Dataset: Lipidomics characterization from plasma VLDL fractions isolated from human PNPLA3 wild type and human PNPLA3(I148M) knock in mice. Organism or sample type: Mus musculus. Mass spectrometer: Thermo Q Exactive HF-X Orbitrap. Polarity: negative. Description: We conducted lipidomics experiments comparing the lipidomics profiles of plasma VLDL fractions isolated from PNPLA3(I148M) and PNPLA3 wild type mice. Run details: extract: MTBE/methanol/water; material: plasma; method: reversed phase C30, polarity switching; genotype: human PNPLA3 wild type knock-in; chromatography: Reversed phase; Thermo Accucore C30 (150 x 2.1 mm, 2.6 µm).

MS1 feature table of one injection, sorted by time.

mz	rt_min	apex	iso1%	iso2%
522.9114	20.87	1.2e5	-	-
249.2200	20.87	1.0e5	-	-
375.1646	20.87	9.9e4	-	-
556.8716	20.87	9.3e4	-	-
578.8700	20.87	9.3e4	-	-
276.1040	20.87	9.3e4	-	-
365.1352	20.87	8.7e4	-	-
490.8590	20.87	8.5e4	-	-
470.9132	20.87	7.7e4	-	-
286.0274	20.87	7.2e4	-	-
427.1067	20.87	6.7e4	-	-
312.9191	20.87	5.7e4	-	-
344.0911	20.88	1.1e5	-	-
514.8939	20.88	1.0e5	-	-
624.6029	20.88	9.8e4	-	-
371.1691	20.88	9.1e4	-	-
356.1197	20.88	9.1e4	-	-
572.8220	20.88	7.3e4	-	-
594.9643	20.88	6.3e4	-	-
248.7301	20.90	2.0e5	-	-
345.9828	20.90	8.7e4	-	-
466.9449	20.91	1.3e5	-	-
301.0768	20.91	8.6e4	-	-
609.5857	20.91	8.0e4	-	-
229.1086	20.91	7.6e4	-	-
247.0941	20.91	7.3e4	-	-
574.8847	20.91	7.1e4	-	-
600.8553	20.91	6.1e4	-	-
396.8919	20.92	8.9e4	-	-
308.9165	20.92	8.2e4	-	-
669.6293	20.92	6.3e4	-	-
530.9351	20.92	6.2e4	-	-
238.0082	20.92	6.0e4	-	-
321.9443	20.94	8.2e4	-	-
357.0774	20.94	7.0e4	-	-
227.0283	20.95	1.2e5	-	-
249.0229	20.95	1.1e5	-	-
524.5134	20.95	8.5e4	-	-
620.8649	20.97	1.0e5	-	-
245.9890	20.97	9.3e4	-	-
248.9283	20.98	1.1e5	-	-
468.4511	20.98	7.5e4	-	-
201.1131	20.98	6.9e4	-	-
608.8466	20.98	6.5e4	-	-
652.6348	21.00	1.1e5	-	-
586.9040	21.00	1.0e5	-	-
361.1486	21.00	7.6e4	-	-
365.1354	21.00	6.9e4	-	-
383.3531	21.00	5.6e4	-	-
579.5732	21.01	2.1e5	-	-
707.6947	21.01	1.0e5	-	-
719.5878	21.01	8.5e4	-	-
317.0825	21.01	6.3e4	-	-
584.9071	21.03	8.7e4	-	-
243.0605	21.04	1.1e5	-	-
315.1427	21.04	1.0e5	-	-
793.6303	21.04	7.1e4	-	-
606.8492	21.06	1.2e5	-	-
203.0206	21.06	5.8e4	-	-
372.1269	21.07	8.5e4	-	-
552.5452	21.07	8.5e4	-	-
293.1027	21.07	7.8e4	-	-
346.8723	21.09	1.0e5	-	-
227.1151	21.12	6.8e4	-	-
553.5027	21.14	1.1e5	-	-
588.8356	21.14	1.1e5	-	-
246.9775	21.14	8.9e4	-	-
540.8347	21.14	8.4e4	-	-
494.8530	21.14	7.5e4	-	-
572.8227	21.14	6.6e4	-	-
286.1163	21.16	9.6e4	-	-
362.8761	21.16	7.6e4	-	-
540.8586	21.17	1.8e5	-	-
294.9532	21.17	1.6e5	-	-
535.9355	21.17	1.3e5	-	-
557.9179	21.17	1.2e5	-	-
548.8832	21.17	1.1e5	-	-
250.1600	21.17	1.1e5	-	-
470.9135	21.17	1.0e5	-	-
247.7945	21.17	1.0e5	-	-
249.1174	21.17	9.8e4	-	-
854.9613	21.17	9.6e4	-	-
244.1068	21.17	8.8e4	-	-
538.5296	21.17	8.5e4	-	-
371.0820	21.17	8.4e4	-	-
201.1131	21.17	7.4e4	-	-
309.1714	21.17	7.1e4	-	-
656.8865	21.19	1.8e5	-	-
212.9877	21.19	1.7e5	-	-
510.8823	21.19	1.6e5	-	-
218.0781	21.19	1.5e5	-	-
458.8950	21.19	1.3e5	-	-
439.8895	21.19	1.3e5	-	-
536.8853	21.19	1.2e5	-	-
365.1351	21.19	1.1e5	-	-
225.8970	21.19	9.7e4	-	-
404.9295	21.19	9.5e4	-	-
262.9896	21.19	9.1e4	-	-
341.1586	21.19	7.5e4	-	-
680.6657	21.19	5.9e4	-	-
484.9552	21.20	1.8e5	-	-
224.9588	21.20	1.6e5	-	-
506.8725	21.20	1.3e5	-	-
331.1128	21.20	1.2e5	-	-
492.8564	21.20	1.1e5	-	-
863.8434	21.20	1.0e5	-	-
238.0082	21.20	8.8e4	-	-
372.1268	21.20	8.5e4	-	-
327.0928	21.20	8.3e4	-	-
231.1101	21.22	1.4e5	-	-
257.1259	21.22	1.3e5	-	-
402.9852	21.22	1.3e5	-	-
626.5804	21.22	1.2e5	-	-
278.1110	21.22	1.2e5	-	-
358.0859	21.22	1.1e5	-	-
344.0911	21.22	1.1e5	-	-
427.1068	21.22	1.0e5	-	-
400.9100	21.22	1.0e5	-	-
472.9125	21.22	9.6e4	-	-
249.0338	21.22	9.5e4	-	-
427.1566	21.22	9.4e4	-	-
301.0767	21.22	8.1e4	-	-
504.8796	21.22	6.5e4	-	-
467.9481	21.23	2.3e5	-	-
285.9675	21.23	2.2e5	-	-
333.9386	21.23	1.9e5	-	-
384.0839	21.23	1.7e5	-	-
446.9065	21.23	1.6e5	-	-
308.9164	21.23	1.6e5	-	-
334.9980	21.23	1.3e5	-	-
266.0749	21.23	1.2e5	-	-
267.0105	21.23	1.2e5	-	-
376.9043	21.23	1.2e5	-	-
336.9423	21.23	1.1e5	-	-
253.0891	21.23	1.1e5	-	-
578.8701	21.23	1.0e5	-	-
415.9249	21.23	9.9e4	-	-
317.9657	21.23	9.3e4	-	-
507.8766	21.23	9.0e4	-	-
485.1623	21.23	8.9e4	-	-
332.9225	21.23	8.8e4	-	-
480.9596	21.23	7.9e4	-	-
264.9346	21.25	2.0e5	-	-
399.9604	21.25	2.0e5	-	-
362.9418	21.25	1.8e5	-	-
314.1090	21.25	1.6e5	-	-
401.9260	21.25	1.5e5	-	-
300.0818	21.25	1.5e5	-	-
343.9262	21.25	1.4e5	-	-
329.1586	21.25	1.4e5	-	-
371.9018	21.25	1.4e5	-	-
286.0274	21.25	1.4e5	-	-
489.9303	21.25	1.2e5	-	-
508.8942	21.25	1.1e5	-	-
444.8918	21.25	1.0e5	-	-
375.1644	21.25	1.0e5	-	-
702.5882	21.25	9.9e4	-	-
258.1214	21.25	9.7e4	-	-
221.1545	21.25	9.3e4	-	-
468.8975	21.25	8.9e4	-	-
356.9811	21.25	8.2e4	-	-
255.1104	21.25	7.9e4	-	-
264.0956	21.25	7.8e4	-	-
315.1427	21.25	7.3e4	-	-
301.5263	21.25	7.2e4	-	-
404.8825	21.25	7.0e4	-	-
622.6239	21.25	7.0e4	-	-
429.3577	21.25	6.6e4	-	-
346.9976	21.26	1.8e5	-	-
321.9441	21.26	1.5e5	-	-
386.1299	21.26	1.4e5	-	-
342.0535	21.26	1.4e5	-	-
456.8983	21.26	1.2e5	-	-
586.8383	21.26	1.2e5	-	-
296.8904	21.26	1.2e5	-	-
400.1088	21.26	1.1e5	-	-
357.0775	21.26	1.1e5	-	-
274.9770	21.26	1.1e5	-	-
262.1238	21.26	9.5e4	-	-
357.2293	21.26	9.4e4	-	-
208.0494	21.26	7.9e4	-	-
294.0978	21.26	7.6e4	-	-
430.9287	21.26	6.8e4	-	-
279.0098	21.27	1.4e5	-	-
566.5609	21.27	1.3e5	-	-
514.8941	21.27	1.2e5	-	-
293.1029	21.27	9.8e4	-	-
248.8891	21.27	9.5e4	-	-
715.6138	21.27	9.3e4	-	-
641.5984	21.27	8.9e4	-	-
470.9727	21.27	8.8e4	-	-
414.9849	21.27	8.1e4	-	-
325.0341	21.27	7.6e4	-	-
585.5353	21.29	1.2e5	-	-
529.4724	21.29	1.2e5	-	-
594.5921	21.29	9.4e4	-	-
505.9038	21.29	8.9e4	-	-
213.0991	21.29	8.5e4	-	-
514.9217	21.30	1.3e5	-	-
780.7531	21.30	1.2e5	-	-
